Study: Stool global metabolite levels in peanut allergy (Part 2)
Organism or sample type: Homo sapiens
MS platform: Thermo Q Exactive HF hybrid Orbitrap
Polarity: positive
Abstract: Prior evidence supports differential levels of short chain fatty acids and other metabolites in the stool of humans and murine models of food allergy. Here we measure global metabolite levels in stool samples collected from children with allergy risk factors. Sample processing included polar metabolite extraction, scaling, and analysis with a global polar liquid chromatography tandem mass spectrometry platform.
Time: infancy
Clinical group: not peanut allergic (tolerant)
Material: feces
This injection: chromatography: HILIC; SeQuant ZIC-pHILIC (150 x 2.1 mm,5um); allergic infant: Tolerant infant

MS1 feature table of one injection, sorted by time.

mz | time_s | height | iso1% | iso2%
314.090 | 346 | 7.1e5 | - | -
138.055 | 346 | 2.7e5 | - | -
335.069 | 346 | 2.6e5 | 14 | -
226.129 | 346 | 2.6e5 | - | -
240.086 | 346 | 2.4e5 | - | -
154.062 | 346 | 2.4e5 | - | -
203.184 | 346 | 1.8e5 | - | -
88.091 | 346 | 1.6e5 | - | -
400.152 | 346 | 1.3e5 | - | -
338.340 | 346 | 9.8e4 | - | -
273.146 | 346 | 9.3e4 | - | -
75.056 | 346 | 9.2e4 | - | -
304.130 | 347 | 4.8e5 | - | -
269.160 | 347 | 2.5e5 | 15 | -
269.162 | 347 | 2.5e5 | 15 | -
224.091 | 347 | 1.5e5 | - | -
312.132 | 347 | 1.5e5 | - | -
263.144 | 347 | 1.3e5 | - | -
400.156 | 347 | 1.1e5 | - | -
278.114 | 347 | 1.0e5 | - | -
363.178 | 347 | 9.3e4 | - | -
247.144 | 348 | 5.5e5 | 12 | -
70.066 | 348 | 4.2e5 | - | -
335.066 | 348 | 2.0e5 | 19 | -
263.142 | 348 | 1.7e5 | - | -
184.061 | 348 | 1.7e5 | - | -
215.104 | 348 | 1.6e5 | - | -
152.129 | 348 | 1.6e5 | - | -
298.091 | 348 | 1.4e5 | - | -
363.175 | 348 | 1.4e5 | - | -
312.129 | 348 | 1.4e5 | - | -
196.083 | 348 | 1.2e5 | - | -
297.052 | 348 | 1.0e5 | - | -
149.027 | 348 | 1.0e5 | - | -
332.080 | 348 | 9.1e4 | - | -
150.078 | 350 | 2.5e5 | - | -
144.066 | 350 | 1.1e5 | - | -
297.056 | 350 | 9.9e4 | - | -
247.145 | 351 | 5.4e5 | 10 | -
234.077 | 351 | 2.9e5 | - | -
283.102 | 351 | 1.2e5 | - | -
88.061 | 353 | 1.7e5 | - | -
209.103 | 353 | 1.4e5 | - | -
140.035 | 353 | 1.4e5 | - | -
71.050 | 354 | 1.8e5 | - | -
201.087 | 354 | 1.3e5 | - | -
196.084 | 354 | 1.2e5 | - | -
143.118 | 355 | 5.4e5 | - | -
100.040 | 355 | 1.3e5 | - | -
117.066 | 356 | 2.0e5 | - | -
233.089 | 356 | 1.0e5 | - | -
226.083 | 356 | 9.0e4 | - | -
202.107 | 356 | 8.7e4 | - | -
152.071 | 358 | 6.1e5 | 7 | -
264.145 | 358 | 3.3e5 | - | -
234.078 | 358 | 2.0e5 | - | -
236.096 | 358 | 1.4e5 | - | -
215.102 | 358 | 1.2e5 | - | -
183.077 | 358 | 1.0e5 | - | -
140.035 | 358 | 8.9e4 | - | -
227.103 | 359 | 6.3e5 | - | -
167.057 | 359 | 5.8e5 | - | -
152.071 | 359 | 5.4e5 | 7 | -
240.087 | 359 | 5.3e5 | - | -
194.082 | 359 | 4.7e5 | - | -
72.082 | 359 | 3.9e5 | - | -
264.143 | 359 | 2.6e5 | - | -
170.093 | 359 | 2.0e5 | - | -
184.061 | 359 | 1.3e5 | - | -
120.066 | 359 | 1.1e5 | - | -
236.094 | 359 | 9.7e4 | - | -
264.091 | 359 | 9.2e4 | - | -
191.082 | 359 | 8.8e4 | - | -
180.066 | 359 | 8.7e4 | - | -
166.087 | 361 | 2.6e5 | - | -
134.082 | 361 | 1.5e5 | - | -
406.205 | 361 | 1.3e5 | - | -
90.056 | 361 | 1.2e5 | - | -
89.108 | 363 | 5.0e5 | - | -
90.092 | 363 | 3.2e5 | - | -
209.129 | 363 | 2.9e5 | - | -
213.099 | 363 | 2.7e5 | - | -
114.055 | 363 | 1.8e5 | - | -
164.054 | 363 | 1.2e5 | - | -
134.082 | 363 | 1.2e5 | - | -
120.066 | 363 | 1.0e5 | - | -
251.113 | 363 | 8.8e4 | - | -
172.097 | 364 | 4.3e5 | - | -
203.103 | 364 | 3.0e5 | - | -
145.050 | 364 | 2.7e5 | - | -
294.253 | 364 | 1.7e5 | 24 | -
247.130 | 364 | 1.4e5 | - | -
229.064 | 364 | 1.3e5 | - | -
295.117 | 364 | 1.1e5 | - | -
153.066 | 364 | 1.0e5 | - | -
198.095 | 364 | 1.0e5 | - | -
180.066 | 364 | 9.0e4 | - | -
269.106 | 364 | 8.9e4 | - | -
276.182 | 366 | 3.8e5 | - | -
280.128 | 366 | 1.5e5 | - | -
